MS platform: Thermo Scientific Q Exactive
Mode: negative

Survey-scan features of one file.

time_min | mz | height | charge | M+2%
6.41 | 136.862 | 1.6e5 | - | -
6.41 | 116.035 | 1.2e5 | - | -
6.41 | 131.091 | 5.5e4 | - | -
6.41 | 272.086 | 4.4e4 | - | -
6.41 | 256.996 | 4.1e4 | - | -
6.41 | 140.993 | 3.8e4 | - | -
6.41 | 181.917 | 3.7e4 | - | -
6.41 | 146.059 | 3.2e4 | - | -
6.42 | 123.946 | 7.7e4 | - | -
6.42 | 147.066 | 7.4e4 | - | -
6.42 | 179.919 | 7.2e4 | - | -
6.42 | 102.020 | 5.7e4 | - | -
6.42 | 153.031 | 3.3e4 | - | -
6.43 | 99.926 | 2.5e5 | - | -
6.43 | 215.092 | 1.3e5 | - | -
6.43 | 123.858 | 8.4e4 | - | -
6.43 | 161.082 | 8.4e4 | - | -
6.43 | 187.042 | 3.4e4 | - | -
6.43 | 141.894 | 3.3e4 | - | -
6.43 | 118.030 | 3.3e4 | - | -
6.44 | 203.023 | 1.7e5 | - | -
6.44 | 139.897 | 1.3e5 | - | -
6.44 | 138.860 | 1.1e5 | - | -
6.44 | 159.869 | 9.9e4 | - | -
6.44 | 125.854 | 6.3e4 | - | -
6.44 | 243.124 | 6.1e4 | - | -
6.44 | 289.129 | 5.4e4 | - | -
6.44 | 269.212 | 5.1e4 | - | -
6.44 | 141.895 | 4.4e4 | - | -
6.44 | 141.042 | 3.9e4 | - | -
6.44 | 100.926 | 3.5e4 | - | -
6.44 | 271.119 | 3.3e4 | - | -
6.45 | 173.956 | 2.9e5 | - | -
6.45 | 143.915 | 2.2e5 | - | -
6.45 | 157.871 | 1.2e5 | - | -
6.45 | 175.061 | 1.2e5 | - | -
6.45 | 184.919 | 1.0e5 | - | -
6.45 | 314.946 | 1.0e5 | - | -
6.45 | 220.996 | 7.1e4 | - | -
6.45 | 268.041 | 6.1e4 | - | -
6.45 | 203.930 | 4.0e4 | - | -
6.45 | 262.024 | 3.7e4 | - | -
6.46 | 202.029 | 8.4e4 | - | -
6.46 | 236.971 | 7.4e4 | - | -
6.46 | 125.946 | 5.5e4 | - | -
6.46 | 208.020 | 4.5e4 | - | -
6.47 | 157.872 | 2.2e5 | - | -
6.47 | 107.045 | 3.6e4 | - | -
6.49 | 104.001 | 5.9e4 | - | -
6.49 | 290.023 | 4.4e4 | - | -
6.50 | 123.858 | 7.6e4 | - | -
6.50 | 152.986 | 5.9e4 | - | -
6.51 | 124.007 | 9.2e4 | - | -
6.51 | 123.947 | 6.6e4 | - | -
6.51 | 201.113 | 6.6e4 | - | -
6.51 | 248.013 | 4.2e4 | - | -
6.52 | 132.930 | 3.1e4 | - | -
6.52 | 246.005 | 3.1e4 | - | -
6.52 | 183.898 | 3.1e4 | - | -
6.53 | 181.014 | 5.4e4 | - | -
6.54 | 141.070 | 3.5e5 | - | -
6.54 | 189.013 | 2.9e5 | - | -
6.54 | 231.060 | 1.3e5 | - | -
6.54 | 103.031 | 6.3e4 | - | -
6.54 | 137.905 | 4.6e4 | - | -
6.54 | 270.942 | 4.4e4 | - | -
6.55 | 227.937 | 1.8e5 | - | -
6.55 | 130.931 | 6.0e4 | - | -
6.55 | 128.940 | 3.8e4 | - | -
6.55 | 231.124 | 3.2e4 | - | -
6.57 | 148.024 | 2.1e5 | - | -
6.57 | 166.996 | 7.8e4 | - | -
6.57 | 104.002 | 6.0e4 | - | -
6.57 | 202.072 | 4.6e4 | - | -
6.57 | 144.030 | 4.5e4 | - | -
6.58 | 144.028 | 4.7e4 | - | -
6.58 | 105.019 | 4.2e4 | - | -
6.58 | 194.906 | 3.5e4 | - | -
6.58 | 248.999 | 3.4e4 | - | -
6.59 | 104.069 | 6.2e4 | - | -
6.60 | 140.035 | 3.1e5 | - | -
6.60 | 96.046 | 1.8e5 | - | -
6.60 | 94.030 | 1.4e5 | - | -
6.60 | 182.009 | 9.8e4 | - | -
6.60 | 182.922 | 5.4e4 | - | -
6.60 | 100.040 | 4.7e4 | - | -
6.61 | 134.866 | 2.7e5 | - | -
6.61 | 134.895 | 4.4e4 | - | -
6.62 | 184.025 | 1.2e5 | - | -
6.62 | 217.108 | 5.0e4 | - | -
6.62 | 263.113 | 3.3e4 | - | -
6.62 | 229.108 | 3.3e4 | - | -
6.62 | 117.009 | 3.2e4 | - | -
6.64 | 106.041 | 4.8e4 | - | -
6.65 | 83.050 | 3.6e4 | - | -
6.66 | 187.097 | 2.0e5 | 1 | -
6.66 | 201.077 | 8.8e4 | - | -
6.66 | 83.001 | 5.6e4 | - | -
6.67 | 188.018 | 3.9e4 | - | -
6.68 | 83.049 | 5.5e4 | - | -
